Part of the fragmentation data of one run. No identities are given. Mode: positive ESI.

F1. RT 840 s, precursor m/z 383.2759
90.978 9
99.118 7
135.113 7
147.012 6
201.086 4
211.180 5
217.204 3
245.127 8
267.119 6
337.201 5
338.343 14
340.948 6
341.035 9
341.192 4
344.227 6
360.744 8
381.262 11
383.275 100

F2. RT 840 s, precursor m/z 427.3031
83.048 5
90.980 12
138.901 3
159.119 3
163.145 2
165.095 4
165.179 4
175.131 3
190.904 3
190.967 2
198.861 3
219.942 5
226.955 3
241.131 3
248.175 3
288.150 4
299.108 3
303.225 3
310.823 4
316.979 2
321.194 3
326.870 3
358.964 6
386.375 3
392.853 5
408.346 3
424.459 4
424.492 3
425.181 4
425.273 6
425.458 3
427.305 100

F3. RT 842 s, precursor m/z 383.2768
80.950 11
90.974 6
192.003 6
204.129 6
216.916 11
218.925 8
240.064 5
245.214 5
247.764 4
261.162 5
268.216 6
273.263 6
281.151 6
305.137 7
317.048 7
322.254 5
323.276 5
338.337 4
365.210 5
380.964 4
381.749 3
383.276 100

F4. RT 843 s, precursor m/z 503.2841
82.945 3
83.086 8
111.118 4
145.051 4
165.923 4
190.903 9
191.000 5
256.267 5
268.911 7
329.211 8
335.210 6
339.005 10
339.110 4
341.184 4
367.166 6
367.196 5
401.231 4
418.993 7
444.830 6
457.282 7
458.283 4
462.965 5
480.850 5
489.311 5
500.409 4
500.525 5
500.943 4
501.103 9
501.213 5
501.329 20
501.408 6
503.279 100

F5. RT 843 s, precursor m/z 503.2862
81.072 4
95.075 4
192.033 4
205.119 4
206.038 5
209.091 4
242.928 4
245.933 3
248.906 3
256.251 2
261.961 3
266.232 2
270.959 4
310.948 3
316.977 5
333.121 3
336.003 4
341.245 3
353.225 3
369.226 4
376.190 2
385.276 3
416.243 4
437.168 4
457.167 2
457.268 12
458.253 3
459.400 3
460.154 3
466.237 4
478.331 4
500.339 3
500.996 3
501.322 8
501.381 7
503.284 100

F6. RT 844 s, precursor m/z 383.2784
80.947 6
87.031 9
90.979 11
132.997 7
147.047 6
149.017 8
163.004 14
172.976 12
203.126 4
216.921 7
217.963 6
235.136 7
278.247 10
294.080 6
299.996 4
316.200 7
327.143 4
338.326 9
347.205 9
363.880 6
379.969 4
381.201 10
381.240 5
383.278 100

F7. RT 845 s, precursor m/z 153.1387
152.082 6
152.109 17
152.808 10
153.051 7
153.116 17
153.139 100

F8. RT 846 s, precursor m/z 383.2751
80.948 8
87.056 15
90.978 8
115.967 8
127.071 8
161.118 8
175.039 7
198.081 9
203.127 9
259.914 8
267.140 8
336.222 9
341.187 8
341.304 5
348.260 7
381.195 12
381.243 8
381.668 6
383.278 100

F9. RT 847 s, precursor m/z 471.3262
85.101 5
96.922 5
119.952 4
134.949 5
150.130 6
158.959 5
205.102 3
220.214 7
226.037 4
239.236 6
257.202 5
274.050 5
283.266 6
336.954 4
341.209 4
359.230 4
367.204 6
402.004 3
415.197 3
425.269 7
466.223 3
468.538 6
468.571 4
469.080 3
469.252 4
469.284 7
469.331 8
469.365 7
471.328 100

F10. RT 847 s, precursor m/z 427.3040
90.977 11
158.002 4
158.965 3
163.110 3
176.124 4
224.046 3
236.048 5
239.228 4
258.890 3
261.010 4
298.967 6
310.836 3
313.159 2
353.170 3
358.953 4
362.114 4
367.124 3
380.296 4
424.484 2
425.219 5
425.285 9
425.355 6
425.453 9
425.487 8
427.302 100

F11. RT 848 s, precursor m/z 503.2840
90.982 6
161.099 7
176.132 5
184.885 6
185.831 5
205.014 6
209.017 4
213.127 5
249.003 5
255.956 6
263.220 5
265.252 5
270.975 5
305.030 3
324.895 4
335.063 5
336.992 3
339.174 6
359.178 4
399.240 4
402.198 6
406.245 6
439.181 5
445.932 6
457.164 6
457.264 6
459.271 5
459.334 5
462.965 5
463.995 4
470.334 6
474.150 4
485.345 5
500.470 6
501.323 33
503.281 100

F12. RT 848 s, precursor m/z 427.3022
90.977 12
162.998 3
177.087 8
184.883 4
185.095 4
190.905 5
258.883 6
258.932 7
261.160 5
318.254 5
380.882 4
384.245 6
384.391 4
402.969 4
425.280 3
425.345 5
425.391 4
425.460 9
425.503 3
427.301 100

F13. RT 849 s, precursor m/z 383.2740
80.947 7
90.977 7
123.962 6
131.007 6
137.132 9
157.016 4
158.965 7
203.121 8
213.034 6
219.046 8
235.184 6
271.101 10
295.193 8
320.225 7
320.709 8
340.196 5
340.818 7
341.171 13
380.991 4
381.193 13
383.278 100

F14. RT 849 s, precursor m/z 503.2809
133.059 4
133.966 5
134.982 3
154.977 3
161.127 6
205.031 4
226.215 3
250.023 3
250.849 4
252.175 3
256.279 3
267.055 5
282.975 3
299.098 3
321.859 4
332.098 5
353.220 4
371.291 5
388.196 3
388.853 3
411.287 4
418.693 4
422.388 2
435.356 5
440.987 3
456.958 3
457.272 14
459.215 3
460.990 3
461.333 5
478.449 3
500.351 3
500.407 4
501.225 3
501.342 15
503.283 100

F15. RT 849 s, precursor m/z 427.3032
82.945 7
135.121 7
205.116 7
219.136 6
222.845 5
228.054 4
262.961 7
269.118 4
288.958 4
367.192 5
371.096 8
379.210 6
382.260 6
386.044 9
425.227 7
425.288 9
425.328 12
425.449 8
427.302 100

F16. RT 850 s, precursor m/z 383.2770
80.944 5
90.968 5
137.055 7
177.164 5
216.920 10
273.027 3
336.897 4
337.232 4
338.223 7
338.340 5
344.986 2
348.971 5
353.883 5
361.273 5
379.197 4
380.088 4
381.227 4
381.267 7
383.277 100

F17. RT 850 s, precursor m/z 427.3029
90.979 12
161.004 5
190.895 5
258.068 4
267.269 5
277.805 6
282.074 6
331.217 4
342.768 4
355.269 3
365.191 5
381.254 5
407.183 4
424.442 5
427.302 100

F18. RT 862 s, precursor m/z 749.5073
83.059 28
84.082 5
87.056 100
87.092 4
257.926 4
307.105 4
329.891 4
339.898 4
371.242 4
383.136 5
384.141 6
439.206 16
495.263 16
496.265 9
545.364 4
551.322 8
552.329 4
607.383 7
608.376 4
609.398 6
642.441 5
663.455 20
664.461 18
685.429 18
692.428 4
693.570 34
694.477 4
694.571 18
735.182 7
737.510 4
739.919 5
746.776 8
747.247 6
747.489 40
747.754 7
749.506 33

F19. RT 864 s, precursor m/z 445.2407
101.071 6
125.094 4
138.977 7
149.098 5
172.059 4
181.069 6
189.021 4
191.087 5
210.007 5
211.201 4
216.925 5
222.994 4
249.078 4
250.066 4
259.982 5
290.939 6
308.973 4
352.682 5
353.178 6
353.680 5
353.888 5
378.843 7
389.706 17
390.857 5
400.236 5
400.291 6
401.008 6
402.986 9
404.211 4
406.997 4
407.194 8
420.278 5
443.210 5
443.252 9
443.317 17
445.243 100

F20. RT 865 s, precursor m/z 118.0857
116.968 15
117.979 21
118.088 100

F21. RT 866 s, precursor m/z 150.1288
80.948 27
133.073 5
135.102 6
150.127 100

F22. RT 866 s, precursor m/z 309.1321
80.951 7
82.943 24
85.098 9
135.005 7
140.902 9
160.080 5
174.026 9
223.125 8
228.155 8
242.961 12
259.163 9
263.133 10
307.150 12
307.237 13
309.135 100

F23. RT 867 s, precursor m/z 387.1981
169.846 2
199.015 3
211.018 3
218.921 3
220.860 2
227.173 3
262.915 4
316.873 3
318.998 3
328.097 2
337.012 3
341.197 10
361.184 3
381.805 1
385.257 22
387.199 100

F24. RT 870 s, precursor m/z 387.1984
117.960 6
150.928 8
157.093 8
179.919 8
216.924 29
217.115 6
218.911 6
240.128 6
247.086 7
284.815 9
317.163 6
320.844 4
341.197 13
341.956 5
346.138 8
347.230 11
349.004 5
385.259 61
387.197 100

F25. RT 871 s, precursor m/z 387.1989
80.948 12
126.053 7
148.935 5
161.029 6
182.900 6
207.038 4
218.921 2
224.978 3
230.188 5
233.146 3
252.880 3
277.924 4
283.150 8
320.861 7
321.142 6
339.033 4
340.049 4
340.843 4
341.198 7
341.989 4
342.043 7
343.223 5
347.891 3
382.305 6
385.140 4
385.219 7
385.258 39
385.294 14
387.197 100

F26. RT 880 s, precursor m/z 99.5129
74.941 3
79.006 3
88.006 14
89.001 4
89.950 5
92.949 5
97.011 100
97.927 3
98.008 19

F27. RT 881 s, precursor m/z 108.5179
79.937 4
86.011 14
87.005 52
87.999 6
89.933 5
96.010 27
97.012 27
97.947 4
97.992 7
98.014 100
99.018 5
99.958 4
100.009 5
106.017 12

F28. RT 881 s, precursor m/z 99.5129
87.006 3
88.005 56
89.005 6
92.949 4
96.010 3
97.010 100
97.108 2
98.009 9

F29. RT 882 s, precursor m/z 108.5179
77.000 8
77.998 9
87.005 100
89.002 9
90.952 11
94.015 10
96.010 85
97.012 8
98.015 81
99.947 7
104.017 6
105.001 8
105.016 9
105.885 5
106.015 14
107.016 13

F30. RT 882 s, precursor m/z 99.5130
78.000 3
78.998 6
87.004 16
87.032 4
87.914 4
88.005 38
89.008 6
90.950 5
93.112 3
96.010 13
97.010 100
98.008 24

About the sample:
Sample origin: Mus musculus
Mass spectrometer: maXis
Study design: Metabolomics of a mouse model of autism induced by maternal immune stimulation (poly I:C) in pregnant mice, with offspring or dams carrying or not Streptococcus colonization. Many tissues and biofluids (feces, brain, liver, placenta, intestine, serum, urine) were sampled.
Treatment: poly I:C, no Streptococcus
Material: cecum
Study: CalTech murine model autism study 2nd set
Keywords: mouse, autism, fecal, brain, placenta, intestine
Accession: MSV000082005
